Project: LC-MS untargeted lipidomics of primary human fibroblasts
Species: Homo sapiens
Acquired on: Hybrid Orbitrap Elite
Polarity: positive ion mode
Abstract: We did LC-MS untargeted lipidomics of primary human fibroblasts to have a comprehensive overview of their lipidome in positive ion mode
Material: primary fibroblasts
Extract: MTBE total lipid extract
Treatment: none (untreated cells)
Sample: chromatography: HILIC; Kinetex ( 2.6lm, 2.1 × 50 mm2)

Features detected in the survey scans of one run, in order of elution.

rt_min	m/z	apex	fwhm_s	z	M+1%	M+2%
1.69	350.326	5.9e3	17	-	-	-
1.69	293.175	5.4e3	8	-	-	-
1.69	339.253	5.0e3	16	-	-	-
1.69	384.311	4.5e3	10	-	-	-
1.71	331.209	1.1e4	12	-	-	-
1.71	394.353	7.4e3	21	-	-	-
1.71	834.755	5.6e3	7	-	-	-
1.71	878.818	5.0e3	7	-	-	-
1.71	514.337	4.5e3	7	-	-	-
1.71	546.363	4.5e3	15	-	-	-
1.71	462.306	4.3e3	6	-	-	-
1.72	372.066	7.0e3	37	-	-	-
1.72	442.316	6.8e3	9	-	-	-
1.72	626.426	6.7e3	14	-	-	-
1.72	297.242	6.4e3	18	-	-	-
1.72	596.415	4.7e3	12	-	-	-
1.72	367.267	3.9e3	7	-	-	-
1.73	402.358	7.2e3	30	-	-	-
1.73	244.191	6.2e3	40	-	-	-
1.73	862.786	5.5e3	9	-	-	-
1.73	560.379	5.0e3	8	-	-	-
1.73	259.098	3.6e3	7	-	-	-
1.73	244.154	3.6e3	5	-	-	-
1.75	628.442	8.4e3	24	-	-	-
1.75	686.200	6.1e3	14	-	-	-
1.75	270.279	5.7e3	14	-	-	-
1.75	253.180	5.1e3	7	-	-	-
1.75	360.170	4.6e3	6	-	-	-
1.76	262.253	1.2e4	22	-	-	-
1.76	460.363	6.0e3	16	-	-	-
1.76	322.259	5.1e3	12	-	-	-
1.76	252.997	4.8e3	9	-	-	-
1.78	558.400	8.0e3	47	-	-	-
1.78	456.405	7.5e3	6	-	-	-
1.78	614.484	7.0e3	21	-	-	-
1.78	415.325	5.5e3	10	-	-	-
1.78	495.814	4.1e3	8	-	-	-
1.78	316.212	4.0e3	7	-	-	-
1.79	374.290	1.1e4	69	-	-	-
1.79	437.345	1.0e4	36	-	-	-
1.79	206.243	9.1e3	8	-	-	-
1.79	363.292	9.1e3	4	-	-	-
1.79	339.345	6.0e3	18	-	-	-
1.79	532.384	5.9e3	9	-	-	-
1.79	864.802	5.8e3	7	-	-	-
1.79	283.175	5.8e3	18	-	-	-
1.79	612.182	5.2e3	12	-	-	-
1.79	296.243	5.2e3	7	-	-	-
1.79	261.149	4.7e3	21	-	-	-
1.79	614.426	4.7e3	20	-	-	-
1.80	287.084	9.1e3	7	-	-	-
1.80	328.284	7.7e3	4	-	-	-
1.80	389.269	6.4e3	8	-	-	-
1.82	388.233	8.3e3	12	-	-	-
1.82	314.233	6.6e3	7	-	-	-
1.82	546.400	6.0e3	4	-	-	-
1.82	907.259	5.8e3	7	-	-	-
1.82	495.814	5.1e3	12	-	-	-
1.82	521.772	3.9e3	7	-	-	-
1.83	448.290	8.0e3	27	-	-	-
1.83	269.211	7.0e3	26	-	-	-
1.83	528.410	6.4e3	10	-	-	-
1.83	360.274	6.0e3	21	-	-	-
1.83	352.306	5.9e3	19	-	-	-
1.83	446.311	5.6e3	4	-	-	-
1.83	290.284	4.9e3	7	-	-	-
1.83	557.424	3.9e3	7	-	-	-
1.84	488.394	6.6e3	23	-	-	-
1.84	267.195	6.5e3	9	-	-	-
1.84	253.216	5.5e3	4	-	-	-
1.84	582.400	5.5e3	7	-	-	-
1.84	474.379	5.4e3	16	-	-	-
1.84	808.739	5.0e3	12	-	-	-
1.84	281.211	5.0e3	7	-	-	-
1.84	403.325	4.8e3	10	-	-	-
1.84	614.463	4.5e3	13	-	-	-
1.84	391.278	4.5e3	6	-	-	-
1.84	417.302	4.0e3	7	-	-	-
1.86	637.596	9.9e3	5	-	-	-
1.86	344.279	9.5e3	19	-	-	-
1.86	848.771	8.8e3	31	-	-	-
1.86	460.327	8.2e3	7	-	-	-
1.86	662.608	7.5e3	17	-	-	-
1.86	356.191	7.5e3	38	-	-	-
1.86	600.410	7.4e3	5	-	-	-
1.86	836.771	7.3e3	39	-	-	-
1.86	413.362	6.6e3	26	-	-	-
1.86	298.274	5.9e3	5	-	-	-
1.86	401.345	5.9e3	13	-	-	-
1.86	432.332	5.1e3	12	-	-	-
1.86	418.316	4.4e3	13	-	-	-
1.86	383.399	3.9e3	7	-	-	-
1.86	273.167	3.8e3	6	-	-	-
1.87	400.306	1.2e4	16	-	-	-
1.87	624.447	6.3e3	14	-	-	-
1.87	448.350	6.1e3	26	-	-	-
1.87	443.356	5.9e3	29	-	-	-
1.87	290.269	5.6e3	5	-	-	-
1.87	596.452	5.4e3	21	-	-	-
1.89	644.494	9.1e3	15	-	-	-
